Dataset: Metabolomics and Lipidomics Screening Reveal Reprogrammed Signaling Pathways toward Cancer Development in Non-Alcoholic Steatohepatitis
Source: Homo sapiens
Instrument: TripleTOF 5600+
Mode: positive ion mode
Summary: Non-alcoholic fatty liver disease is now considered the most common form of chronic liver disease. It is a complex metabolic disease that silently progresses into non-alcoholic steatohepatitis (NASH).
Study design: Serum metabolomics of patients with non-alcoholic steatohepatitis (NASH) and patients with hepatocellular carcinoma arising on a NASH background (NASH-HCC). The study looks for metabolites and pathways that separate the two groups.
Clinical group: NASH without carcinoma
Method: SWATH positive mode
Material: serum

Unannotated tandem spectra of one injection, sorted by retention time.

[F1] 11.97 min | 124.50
55.055 13
58.065 69
59.049 40
59.072 11
61.027 9
65.040 17
69.073 10
70.065 12
72.080 23
73.067 8
77.040 10
79.054 8
93.057 18
103.054 9
109.012 20
114.092 8
115.069 11
118.087 100
119.086 21
121.032 21
121.080 13
122.095 11

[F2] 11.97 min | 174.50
69.071 34
84.959 45
93.063 38
96.074 42
96.948 34
105.068 40
107.047 33
114.960 56
117.055 35
120.080 35
130.070 38
133.063 59
135.043 48
142.990 78
149.022 100
161.093 40
162.113 36
163.039 55
163.129 42
170.099 49
171.088 35
171.143 70

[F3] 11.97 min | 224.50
91.053 23
121.066 17
133.092 21
135.118 19
141.000 17
145.103 22
146.063 17
149.023 97
159.066 38
165.055 33
177.055 24
179.105 17
203.069 20
205.122 19
205.159 100
207.152 17
207.165 18
207.178 20
217.107 27
219.173 42
220.185 41
222.114 16

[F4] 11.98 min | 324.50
85.028 19
112.896 22
165.090 26
187.121 27
191.104 20
199.166 25
212.101 18
215.119 100
227.118 27
235.100 16
253.107 28
285.136 34
287.141 24
299.143 28
301.149 36
302.231 37
307.114 29
307.253 19
314.232 58
315.134 44
315.236 17
317.118 26

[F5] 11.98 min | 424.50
112.895 13
133.089 14
199.146 13
221.082 16
237.156 13
308.155 15
321.262 13
339.267 16
341.018 14
349.288 14
385.308 62
386.313 21
401.173 15
403.320 30
404.337 16
409.196 44
410.224 14
411.199 17
413.251 16
414.301 100
415.304 38
416.300 13

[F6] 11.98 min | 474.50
112.894 24
147.064 36
207.029 41
221.082 40
281.046 24
295.102 44
341.017 100
342.015 31
343.015 31
359.151 33
369.120 37
429.093 66
430.090 28
430.289 25
445.122 90
446.125 45
453.208 23
462.136 26
463.174 27
464.214 40
465.278 25
469.151 31

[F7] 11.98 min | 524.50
133.086 21
147.067 23
177.111 17
184.072 42
281.051 100
282.053 30
283.047 23
299.058 19
341.014 21
415.034 31
495.226 21
502.247 19
503.107 29
504.115 16
504.273 44
505.286 23
508.205 18
509.198 17
515.165 51
519.137 32
520.147 22
521.130 24

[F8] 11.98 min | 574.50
89.060 20
133.087 47
177.114 21
204.086 17
349.292 18
367.298 28
368.300 16
373.279 15
385.312 87
386.319 29
403.325 26
543.334 28
551.190 20
555.263 18
556.293 17
558.312 16
559.278 15
561.343 100
562.350 50
563.286 29
563.346 15
564.336 15

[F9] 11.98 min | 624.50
355.069 22
367.301 20
385.312 100
386.315 39
403.322 61
404.323 22
421.331 23
439.340 23
461.324 26
543.336 14
561.342 29
562.344 16
579.352 25
597.360 33
598.372 15
605.329 17
607.321 14
610.180 30
611.193 19
612.184 16
615.376 46
616.372 18

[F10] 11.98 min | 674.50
333.149 2
429.091 2
461.159 2
477.299 14
478.303 6
511.194 2
529.205 2
629.234 2
652.327 2
653.328 100
654.332 41
655.330 21
656.339 8
657.249 2
657.328 3
659.339 5
662.289 3
663.277 2
665.245 2
667.338 2
668.260 2
669.281 3

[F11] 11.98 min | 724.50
311.018 14
515.100 35
517.128 23
675.321 16
691.293 16
692.274 18
703.243 18
705.227 28
708.433 23
709.404 16
710.435 20
712.364 22
713.367 16
714.425 15
716.320 14
717.307 21
718.257 22
719.255 21
720.198 14
720.397 17
721.209 100
722.218 37

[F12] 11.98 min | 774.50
133.086 55
691.302 47
751.297 57
751.419 38
752.673 36
752.874 34
755.405 100
757.424 50
758.236 82
759.224 51
760.251 58
761.299 36
761.482 36
761.684 43
762.274 37
763.116 43
766.382 43
767.293 36
768.489 37
770.291 37
770.480 68
770.685 40

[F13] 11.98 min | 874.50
274.093 39
292.104 27
680.403 26
850.382 27
857.325 27
857.405 33
857.952 34
858.530 24
860.341 25
860.726 35
860.914 32
862.455 33
863.508 30
866.528 49
866.953 31
867.519 23
867.637 25
868.541 100
869.557 43
870.561 38
871.022 29
871.498 25

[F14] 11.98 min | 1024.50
994.216 45
1001.619 58
1002.629 59
1003.612 44
1005.837 53
1006.483 53
1006.629 44
1007.968 41
1008.143 50
1010.798 47
1011.482 57
1013.643 49
1015.883 53
1016.434 44
1017.578 72
1020.286 38
1020.429 46
1020.619 46
1020.809 41
1021.564 100
1022.617 68
1022.806 51

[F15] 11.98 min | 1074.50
274.094 100
292.107 55
1050.885 52
1051.135 35
1051.627 40
1052.189 36
1052.505 33
1054.504 40
1055.293 45
1055.552 45
1056.515 34
1057.453 65
1058.282 40
1058.419 35
1061.290 32
1063.933 56
1065.538 72
1066.568 31
1068.508 38
1070.069 42
1071.489 52
1072.186 43

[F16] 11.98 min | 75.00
51.024 9
53.003 7
53.039 4
57.057 2
59.048 100
59.059 24
60.044 15
60.078 2
61.032 29
65.038 6
69.045 20
70.067 9
72.080 3

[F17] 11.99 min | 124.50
53.039 8
55.054 5
58.066 49
59.050 35
59.072 18
65.038 15
70.065 10
72.082 12
73.065 11
77.039 15
79.055 6
81.070 6
86.096 5
91.052 8
93.045 11
109.012 7
115.094 6
117.082 10
118.087 100
119.089 9
120.082 6
121.027 12

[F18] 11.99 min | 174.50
59.049 17
73.065 20
79.053 17
81.068 17
84.958 28
88.020 22
114.959 42
128.059 19
130.063 18
133.063 28
135.042 62
135.099 19
142.991 48
146.046 19
149.020 100
161.098 16
162.110 44
163.038 22
163.114 23
166.084 17
170.097 18
171.145 18

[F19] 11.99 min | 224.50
91.056 23
93.070 18
121.064 19
140.999 17
149.022 100
159.064 42
165.056 26
177.054 23
178.129 19
195.131 16
203.063 20
205.097 21
205.158 69
206.163 24
207.160 28
211.122 23
214.087 27
215.132 15
217.106 40
219.169 24
220.181 43
221.089 22

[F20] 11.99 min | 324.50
85.028 31
112.894 28
159.108 21
165.090 21
191.108 23
197.925 20
211.094 34
215.025 37
215.116 100
227.120 37
253.103 22
255.108 38
283.104 37
285.122 50
287.142 38
301.155 23
307.115 26
312.200 20
314.228 53
315.133 73
317.143 23
319.124 25

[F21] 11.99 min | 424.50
133.091 12
207.027 15
221.082 19
295.103 13
321.259 11
339.264 16
367.305 13
385.160 19
385.310 100
386.315 31
401.176 15
403.318 38
404.320 13
407.205 17
408.175 11
409.196 44
411.201 12
414.145 12
414.301 97
415.303 32
416.267 13
417.241 16

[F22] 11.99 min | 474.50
147.066 31
207.035 28
221.083 50
281.055 35
341.019 89
342.023 43
369.122 29
371.119 24
429.090 83
430.099 35
430.297 27
445.120 100
446.124 49
447.114 28
453.201 29
454.213 22
459.185 35
460.260 23
465.208 26
466.205 25
467.186 28
470.265 23

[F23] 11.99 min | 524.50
133.087 22
147.066 16
177.110 15
184.074 71
221.085 20
281.053 100
282.055 19
283.054 23
341.022 19
414.303 15
415.039 21
502.256 17
503.111 44
503.246 14
504.116 25
504.277 47
505.117 18
505.278 22
513.268 14
515.177 28
518.168 18
519.140 27

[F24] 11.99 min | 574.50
89.061 14
133.086 24
177.113 24
221.138 17
349.287 21
367.302 22
385.313 99
386.314 25
403.318 21
543.331 41
551.201 33
555.185 20
555.304 17
557.318 17
561.338 100
562.373 37
563.292 47
564.321 12
565.313 18
568.220 25
569.282 17
571.278 20

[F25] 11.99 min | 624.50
133.085 11
355.068 25
367.298 15
385.310 100
386.312 35
403.323 60
404.325 13
421.331 21
439.338 29
461.319 42
462.329 17
561.340 29
579.350 30
597.359 32
605.332 18
610.185 38
611.187 29
612.182 15
613.197 12
615.376 55
616.373 36
618.381 14

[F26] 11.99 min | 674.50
429.090 3
448.314 2
464.285 3
477.298 14
478.299 5
479.292 2
529.208 2
653.327 100
654.332 38
655.328 20
656.324 5
657.227 3
659.340 3
661.257 3
662.290 3
663.286 2
664.315 2
665.325 3
667.303 2
668.276 4
669.303 3
671.277 2

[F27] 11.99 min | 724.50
515.113 47
517.115 24
675.310 23
675.332 21
691.280 32
693.276 25
699.282 24
703.220 25
705.240 30
706.237 34
708.931 26
709.265 38
711.348 40
712.415 19
713.388 32
715.329 25
717.276 32
717.418 20
718.439 24
719.380 19
720.509 21
721.217 100

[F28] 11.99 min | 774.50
133.087 75
177.112 43
675.302 37
691.293 41
751.301 42
751.411 46
752.303 54
753.420 37
755.386 83
756.255 47
757.229 36
757.401 57
758.222 58
759.221 42
759.320 49
760.197 37
761.484 45
761.683 45
765.288 42
770.294 100
770.494 51
770.699 39

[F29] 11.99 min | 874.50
274.091 51
292.104 39
850.719 38
853.401 36
854.556 43
855.089 31
857.541 31
857.967 45
858.407 34
858.779 36
859.288 60
861.432 100
862.240 47
862.866 32
864.171 33
865.354 34
866.534 37
868.545 68
869.399 37
869.540 53
870.548 33
872.556 38

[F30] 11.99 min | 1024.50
1000.615 57
1002.831 58
1003.588 55
1006.519 76
1006.977 50
1007.947 68
1008.123 60
1008.889 72
1009.019 53
1010.520 55
1011.468 50
1013.005 81
1015.037 48
1015.457 52
1015.621 52
1016.630 83
1020.012 54
1020.450 92
1021.314 100
1021.553 96
1021.818 58
1022.570 55
